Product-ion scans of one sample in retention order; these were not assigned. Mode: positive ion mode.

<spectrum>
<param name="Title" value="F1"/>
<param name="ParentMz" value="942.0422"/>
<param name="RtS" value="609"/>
<mz_array>219.174 245.190 313.252 381.313 421.345 422.348 439.356 440.359 441.365 597.375 598.379</mz_array>
<intensity_array>0.044 0.085 0.055 0.074 0.485 0.167 1.000 0.410 0.081 0.109 0.053</intensity_array>
</spectrum>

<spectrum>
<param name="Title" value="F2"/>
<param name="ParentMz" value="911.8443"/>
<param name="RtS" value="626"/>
<mz_array>203.177 215.177 219.175 225.076 243.086 245.192 273.221 313.252 381.314 409.344 421.345 422.347 439.355 440.359 441.363 597.378 757.161 879.760</mz_array>
<intensity_array>0.046 0.049 0.080 0.070 0.072 0.063 0.064 0.056 0.092 0.044 0.320 0.147 1.000 0.273 0.046 0.098 0.042 0.042</intensity_array>
</spectrum>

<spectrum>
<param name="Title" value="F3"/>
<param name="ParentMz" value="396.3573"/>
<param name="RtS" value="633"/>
<mz_array>236.110 237.114 250.126 251.129 265.135</mz_array>
<intensity_array>0.821 0.131 1.000 0.142 0.054</intensity_array>
</spectrum>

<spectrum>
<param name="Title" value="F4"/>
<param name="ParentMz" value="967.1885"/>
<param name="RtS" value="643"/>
<mz_array>438.299 456.310 457.313 474.321 475.324 476.326</mz_array>
<intensity_array>0.121 0.516 0.165 1.000 0.281 0.058</intensity_array>
</spectrum>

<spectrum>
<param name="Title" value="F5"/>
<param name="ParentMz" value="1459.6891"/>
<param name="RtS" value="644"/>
<mz_array>456.309 457.313 474.320 475.324 476.325</mz_array>
<intensity_array>0.193 0.042 1.000 0.346 0.061</intensity_array>
</spectrum>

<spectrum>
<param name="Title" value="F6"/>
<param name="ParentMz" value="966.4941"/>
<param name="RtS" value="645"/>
<mz_array>360.217 378.227 438.300 439.301 456.310 457.313 458.315 474.321 475.323 476.326</mz_array>
<intensity_array>0.046 0.041 0.116 0.051 0.578 0.205 0.043 1.000 0.347 0.067</intensity_array>
</spectrum>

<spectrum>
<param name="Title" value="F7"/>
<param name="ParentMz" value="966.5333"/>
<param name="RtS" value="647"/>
<mz_array>438.299 456.310 457.312 474.321 475.323 476.325</mz_array>
<intensity_array>0.100 0.490 0.170 1.000 0.329 0.048</intensity_array>
</spectrum>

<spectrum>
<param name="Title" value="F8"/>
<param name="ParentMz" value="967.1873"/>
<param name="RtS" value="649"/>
<mz_array>378.226 438.299 439.282 456.309 457.312 458.313 474.321 475.323 476.326</mz_array>
<intensity_array>0.041 0.133 0.055 0.532 0.163 0.041 1.000 0.305 0.065</intensity_array>
</spectrum>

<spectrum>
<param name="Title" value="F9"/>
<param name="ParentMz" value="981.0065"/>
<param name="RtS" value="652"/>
<mz_array>146.082 364.245 392.243 470.326 471.329 488.336 489.340 490.342</mz_array>
<intensity_array>0.053 0.053 0.071 0.119 0.069 1.000 0.405 0.045</intensity_array>
</spectrum>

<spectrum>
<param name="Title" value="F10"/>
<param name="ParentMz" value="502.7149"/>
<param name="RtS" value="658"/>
<mz_array>160.097 161.100 163.112 171.118 185.094 185.135 187.148 189.164 199.147 201.163 202.107 205.160 207.102 217.123 219.102 270.169 336.215 343.194 350.230 376.246 378.263 379.266 406.258 407.264 484.338 485.344</mz_array>
<intensity_array>1.000 0.124 0.041 0.058 0.059 0.045 0.069 0.044 0.054 0.081 0.253 0.047 0.095 0.050 0.052 0.097 0.070 0.058 0.064 0.043 0.377 0.084 0.268 0.141 0.191 0.066</intensity_array>
</spectrum>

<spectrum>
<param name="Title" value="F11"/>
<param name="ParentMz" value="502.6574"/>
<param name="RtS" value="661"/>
<mz_array>160.097 161.100 187.149 202.107 270.170 310.199 336.216 343.188 378.263 379.265 406.258 407.261 484.340 485.344</mz_array>
<intensity_array>1.000 0.074 0.059 0.165 0.089 0.042 0.050 0.044 0.491 0.102 0.275 0.084 0.160 0.048</intensity_array>
</spectrum>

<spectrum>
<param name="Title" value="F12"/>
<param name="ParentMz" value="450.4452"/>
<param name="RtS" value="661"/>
<mz_array>216.062 278.247 309.241 310.245 378.262 406.258</mz_array>
<intensity_array>0.053 0.239 1.000 0.376 0.160 0.105</intensity_array>
</spectrum>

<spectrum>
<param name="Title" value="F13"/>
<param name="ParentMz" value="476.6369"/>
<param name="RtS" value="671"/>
<mz_array>159.118 173.133 187.149 188.107 189.163 215.179 224.128 225.162 233.191 239.177 250.143 269.153 280.154 290.172 295.244 304.190 313.252 332.222 370.309 371.313 388.247 396.325 422.303 440.314 441.316 458.325 459.328 460.330</mz_array>
<intensity_array>0.077 0.049 0.042 0.048 0.050 0.045 0.125 0.043 0.044 0.045 0.047 0.042 0.067 0.044 0.044 0.069 0.066 0.071 0.265 0.084 0.045 0.092 0.060 0.422 0.143 1.000 0.335 0.047</intensity_array>
</spectrum>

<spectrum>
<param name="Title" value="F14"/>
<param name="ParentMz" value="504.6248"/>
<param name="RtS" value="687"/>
<mz_array>160.097 172.096 183.116 187.114 187.147 202.108 205.158 209.043 209.138 229.159 262.254 325.071 398.337 486.356 487.357</mz_array>
<intensity_array>1.000 0.083 0.086 0.088 0.113 0.110 0.085 0.140 0.110 0.099 0.081 0.120 0.105 0.233 0.110</intensity_array>
</spectrum>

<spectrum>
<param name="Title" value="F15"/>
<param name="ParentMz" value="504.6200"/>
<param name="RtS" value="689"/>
<mz_array>160.097 161.098 172.097 202.107 207.101 227.142 262.253 263.256 270.172 313.252 350.231 351.236 441.300 468.345 486.355 487.359</mz_array>
<intensity_array>1.000 0.131 0.125 0.273 0.200 0.141 0.430 0.186 0.206 0.105 0.150 0.113 0.196 0.103 0.388 0.168</intensity_array>
</spectrum>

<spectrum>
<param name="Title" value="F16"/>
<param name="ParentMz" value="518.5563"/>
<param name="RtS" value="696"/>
<mz_array>184.074 197.128 250.127 258.109 268.137 335.255 372.196 476.297 482.235 483.235 484.229 500.311 501.313</mz_array>
<intensity_array>1.000 0.054 0.050 0.099 0.053 0.086 0.052 0.062 0.125 0.045 0.048 0.125 0.053</intensity_array>
</spectrum>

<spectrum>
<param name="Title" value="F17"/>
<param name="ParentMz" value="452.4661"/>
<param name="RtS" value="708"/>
<mz_array>216.063 280.263 311.258 312.262 313.264</mz_array>
<intensity_array>0.050 0.175 1.000 0.247 0.053</intensity_array>
</spectrum>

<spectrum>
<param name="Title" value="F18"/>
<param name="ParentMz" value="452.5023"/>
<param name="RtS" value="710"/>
<mz_array>280.263 311.258 312.261</mz_array>
<intensity_array>0.176 1.000 0.258</intensity_array>
</spectrum>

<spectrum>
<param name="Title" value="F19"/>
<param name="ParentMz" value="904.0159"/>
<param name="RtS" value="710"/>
<mz_array>216.063 280.264 311.258 312.261 391.225 434.266 435.270 452.276 453.279 454.281</mz_array>
<intensity_array>0.047 0.055 0.672 0.182 0.074 0.216 0.045 1.000 0.220 0.054</intensity_array>
</spectrum>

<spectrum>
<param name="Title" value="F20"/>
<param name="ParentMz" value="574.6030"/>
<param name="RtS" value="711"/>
<mz_array>164.070 171.117 182.082 192.065 197.130 198.076 208.095 210.076 216.087 228.087 229.089 234.097 240.086 246.096 256.083 258.097 259.209 278.104 284.112 285.150 297.121 298.126 324.146 336.144 344.195 390.192 404.205 432.234 433.238 437.267 452.276 460.230 512.335 538.315 556.324 557.328</mz_array>
<intensity_array>0.050 0.047 0.160 0.063 0.049 0.074 0.042 0.048 0.106 1.000 0.146 0.092 0.081 0.050 0.058 0.258 0.050 0.044 0.131 0.054 0.062 0.062 0.057 0.046 0.045 0.048 0.098 0.076 0.051 0.059 0.165 0.174 0.054 0.130 0.346 0.131</intensity_array>
</spectrum>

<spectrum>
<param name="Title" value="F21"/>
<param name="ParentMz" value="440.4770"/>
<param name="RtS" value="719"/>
<mz_array>268.264 299.258 300.262 301.266</mz_array>
<intensity_array>0.142 1.000 0.257 0.040</intensity_array>
</spectrum>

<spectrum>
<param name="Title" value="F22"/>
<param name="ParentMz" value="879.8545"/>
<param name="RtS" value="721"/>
<mz_array>216.063 299.258 300.261 379.223 422.265 423.267 440.276 441.279 442.281</mz_array>
<intensity_array>0.044 0.456 0.118 0.043 0.184 0.056 1.000 0.214 0.047</intensity_array>
</spectrum>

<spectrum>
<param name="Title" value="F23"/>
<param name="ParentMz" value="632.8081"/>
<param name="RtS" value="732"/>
<mz_array>165.128 222.095 250.126 251.129 278.121 279.125 296.130 320.131 354.189 382.183 396.199 414.207 424.193 442.203 443.207 460.214 461.216 542.307 560.317 561.321 578.328 579.333 596.339 597.342 614.350 615.357</mz_array>
<intensity_array>0.043 0.113 1.000 0.208 0.301 0.082 0.055 0.051 0.049 0.040 0.068 0.099 0.096 0.214 0.076 0.173 0.041 0.056 0.075 0.069 0.120 0.059 0.285 0.088 0.138 0.099</intensity_array>
</spectrum>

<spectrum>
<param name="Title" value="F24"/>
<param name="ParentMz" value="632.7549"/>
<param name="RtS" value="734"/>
<mz_array>222.096 248.109 249.117 250.126 251.129 252.123 278.121 279.124 296.131 320.131 354.188 384.198 396.199 414.208 424.193 442.204 443.206 460.213 478.222 542.308 560.317 561.321 578.328 579.329 596.338 597.341 614.349 615.350</mz_array>
<intensity_array>0.094 0.049 0.043 1.000 0.156 0.049 0.257 0.057 0.060 0.041 0.059 0.041 0.088 0.059 0.082 0.196 0.064 0.154 0.043 0.044 0.120 0.059 0.124 0.052 0.263 0.115 0.137 0.068</intensity_array>
</spectrum>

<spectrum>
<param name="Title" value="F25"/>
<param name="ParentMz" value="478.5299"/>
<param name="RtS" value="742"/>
<mz_array>263.236 306.279 307.282 337.274 338.277</mz_array>
<intensity_array>0.045 0.178 0.042 1.000 0.272</intensity_array>
</spectrum>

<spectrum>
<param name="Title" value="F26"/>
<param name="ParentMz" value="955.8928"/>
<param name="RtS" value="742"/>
<mz_array>306.279 337.273 338.277 460.281 461.284 478.292 479.295 480.298</mz_array>
<intensity_array>0.042 0.464 0.138 0.178 0.048 1.000 0.295 0.046</intensity_array>
</spectrum>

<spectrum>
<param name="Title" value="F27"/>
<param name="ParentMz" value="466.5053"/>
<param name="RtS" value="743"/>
<mz_array>173.020 294.279 295.280 325.273 326.277</mz_array>
<intensity_array>0.040 0.147 0.042 1.000 0.288</intensity_array>
</spectrum>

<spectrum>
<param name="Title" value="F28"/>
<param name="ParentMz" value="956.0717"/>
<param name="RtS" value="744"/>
<mz_array>216.063 337.273 338.276 460.281 461.284 478.292 479.295</mz_array>
<intensity_array>0.043 0.433 0.095 0.180 0.051 1.000 0.267</intensity_array>
</spectrum>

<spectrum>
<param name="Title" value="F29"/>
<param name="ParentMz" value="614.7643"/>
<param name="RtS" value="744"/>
<mz_array>165.128 250.126 251.129 266.121 267.126 268.136 278.121 279.124 296.133 332.169 354.187 355.193 358.181 372.197 373.200 396.197 397.200 402.205 414.206 424.194 432.222 442.204 460.214 461.219 478.293 542.310 560.319 578.328 579.330 596.337 597.341 598.337</mz_array>
<intensity_array>0.050 1.000 0.212 0.086 0.046 0.111 0.288 0.060 0.060 0.043 0.149 0.050 0.042 0.133 0.049 0.088 0.040 0.042 0.120 0.041 0.044 0.082 0.215 0.078 0.093 0.041 0.074 0.184 0.107 0.444 0.126 0.041</intensity_array>
</spectrum>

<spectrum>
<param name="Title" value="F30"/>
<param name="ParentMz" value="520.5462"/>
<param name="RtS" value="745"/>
<mz_array>184.074 185.077 258.110 337.273 502.328</mz_array>
<intensity_array>1.000 0.075 0.098 0.087 0.152</intensity_array>
</spectrum>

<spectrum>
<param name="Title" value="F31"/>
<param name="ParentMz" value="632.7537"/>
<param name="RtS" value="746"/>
<mz_array>250.127 251.129 266.121 268.136 278.121 279.124 296.131 354.188 372.198 396.198 414.209 424.193 442.204 460.214 461.217 560.318 578.329 579.332 596.340 597.343 614.351 615.353</mz_array>
<intensity_array>1.000 0.156 0.059 0.061 0.225 0.041 0.051 0.122 0.117 0.061 0.075 0.049 0.105 0.174 0.049 0.072 0.201 0.069 0.323 0.132 0.275 0.111</intensity_array>
</spectrum>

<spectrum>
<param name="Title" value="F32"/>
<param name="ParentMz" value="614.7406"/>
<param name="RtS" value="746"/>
<mz_array>250.126 251.128 266.120 268.137 278.121 279.123 296.131 354.188 372.199 396.199 400.191 402.209 414.207 424.193 442.203 443.207 460.214 461.219 472.252 560.317 578.328 579.330 596.339 597.343 598.341</mz_array>
<intensity_array>1.000 0.141 0.076 0.076 0.260 0.046 0.040 0.128 0.159 0.100 0.043 0.058 0.114 0.069 0.121 0.059 0.207 0.054 0.051 0.079 0.225 0.098 0.389 0.170 0.049</intensity_array>
</spectrum>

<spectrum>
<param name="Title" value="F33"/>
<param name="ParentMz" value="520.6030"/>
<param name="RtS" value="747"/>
<mz_array>184.074 185.077 258.110 337.273 502.328 503.331</mz_array>
<intensity_array>1.000 0.057 0.088 0.113 0.193 0.062</intensity_array>
</spectrum>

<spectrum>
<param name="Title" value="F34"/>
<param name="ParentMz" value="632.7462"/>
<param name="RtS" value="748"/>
<mz_array>250.127 251.129 252.123 266.121 268.136 278.121 279.124 296.131 354.188 372.198 396.198 414.209 424.192 442.203 460.214 461.217 560.318 578.329 579.332 596.340 597.342 614.350 615.353 616.351</mz_array>
<intensity_array>1.000 0.159 0.047 0.066 0.065 0.260 0.042 0.050 0.136 0.117 0.075 0.076 0.053 0.130 0.214 0.050 0.067 0.214 0.078 0.352 0.147 0.337 0.138 0.043</intensity_array>
</spectrum>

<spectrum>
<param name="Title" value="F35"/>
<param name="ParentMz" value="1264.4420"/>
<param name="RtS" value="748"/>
<mz_array>250.127 460.213 560.319 578.327 579.330 596.339 597.341 598.339 614.350 615.352 616.353</mz_array>
<intensity_array>0.114 0.057 0.067 0.140 0.062 0.720 0.304 0.095 1.000 0.425 0.130</intensity_array>
</spectrum>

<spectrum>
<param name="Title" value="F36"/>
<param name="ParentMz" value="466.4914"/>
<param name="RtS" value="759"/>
<mz_array>173.021 198.054 216.064 294.279 299.260 325.273 326.276</mz_array>
<intensity_array>0.050 0.055 0.041 0.189 0.083 1.000 0.293</intensity_array>
</spectrum>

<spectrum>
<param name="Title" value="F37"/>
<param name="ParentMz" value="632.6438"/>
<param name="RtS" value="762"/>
<mz_array>250.126 251.129 252.123 266.121 267.127 268.135 278.121 279.126 296.129 354.188 355.192 372.199 382.181 384.198 396.196 397.200 400.192 414.208 424.191 442.203 443.207 454.239 460.214 461.218 472.249 542.301 560.318 561.321 578.328 579.328 580.331 596.339 597.342 598.343 614.347 615.354</mz_array>
<intensity_array>1.000 0.197 0.062 0.111 0.070 0.071 0.352 0.098 0.071 0.174 0.065 0.142 0.066 0.081 0.132 0.067 0.084 0.144 0.088 0.168 0.074 0.065 0.409 0.092 0.064 0.059 0.108 0.063 0.370 0.116 0.071 0.353 0.179 0.069 0.454 0.286</intensity_array>
</spectrum>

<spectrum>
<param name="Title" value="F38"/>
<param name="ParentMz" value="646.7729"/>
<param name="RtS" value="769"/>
<mz_array>250.126 251.129 266.121 268.136 278.121 368.205 372.198 386.213 396.198 398.214 410.213 428.224 438.208 456.219 474.228 475.234 486.266 504.277 574.332 575.335 592.343 593.345 610.354 611.358 628.364 629.369</mz_array>
<intensity_array>1.000 0.111 0.065 0.065 0.149 0.106 0.061 0.147 0.056 0.048 0.108 0.074 0.051 0.116 0.173 0.070 0.065 0.043 0.068 0.043 0.212 0.099 0.389 0.151 0.266 0.098</intensity_array>
</spectrum>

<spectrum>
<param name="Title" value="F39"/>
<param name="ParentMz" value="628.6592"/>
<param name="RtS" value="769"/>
<mz_array>222.094 222.129 248.110 250.126 251.130 252.122 278.121 279.124 349.234 360.199 368.204 372.199 386.215 396.197 398.215 410.212 412.229 428.224 438.210 440.184 444.137 444.225 446.234 456.217 468.255 474.231 475.234 574.330 575.335 592.343 593.347 594.323 610.354 611.354 612.354 614.353</mz_array>
<intensity_array>0.088 0.056 0.079 1.000 0.157 0.111 0.229 0.080 0.058 0.081 0.138 0.102 0.145 0.099 0.073 0.073 0.079 0.082 0.079 0.056 0.076 0.058 0.093 0.062 0.068 0.202 0.066 0.076 0.066 0.266 0.164 0.062 0.509 0.243 0.061 0.064</intensity_array>
</spectrum>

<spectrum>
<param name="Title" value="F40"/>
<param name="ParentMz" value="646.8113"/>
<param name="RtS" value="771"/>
<mz_array>189.127 250.126 251.129 252.124 264.142 266.122 268.137 278.121 288.142 296.130 368.204 369.203 372.196 384.198 386.214 398.215 410.214 416.224 428.222 438.205 456.218 468.255 474.228 475.231 486.267 574.332 592.344 593.347 610.354 611.357 612.359 628.364 629.369</mz_array>
<intensity_array>0.045 1.000 0.190 0.051 0.066 0.070 0.120 0.210 0.055 0.051 0.120 0.046 0.055 0.053 0.116 0.045 0.084 0.064 0.072 0.089 0.085 0.075 0.274 0.077 0.058 0.055 0.239 0.094 0.434 0.215 0.068 0.276 0.127</intensity_array>
</spectrum>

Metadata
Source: Sorangium cellulosum
Mass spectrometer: maXis 4G
Method: auto-MS2
Strain: So ceGT47
Extract: culture extract
Medium: A medium
Dataset: Sorangium cellulosum So ce38 and So ceGT47, various media, auto-MS2 and SPL-MS2
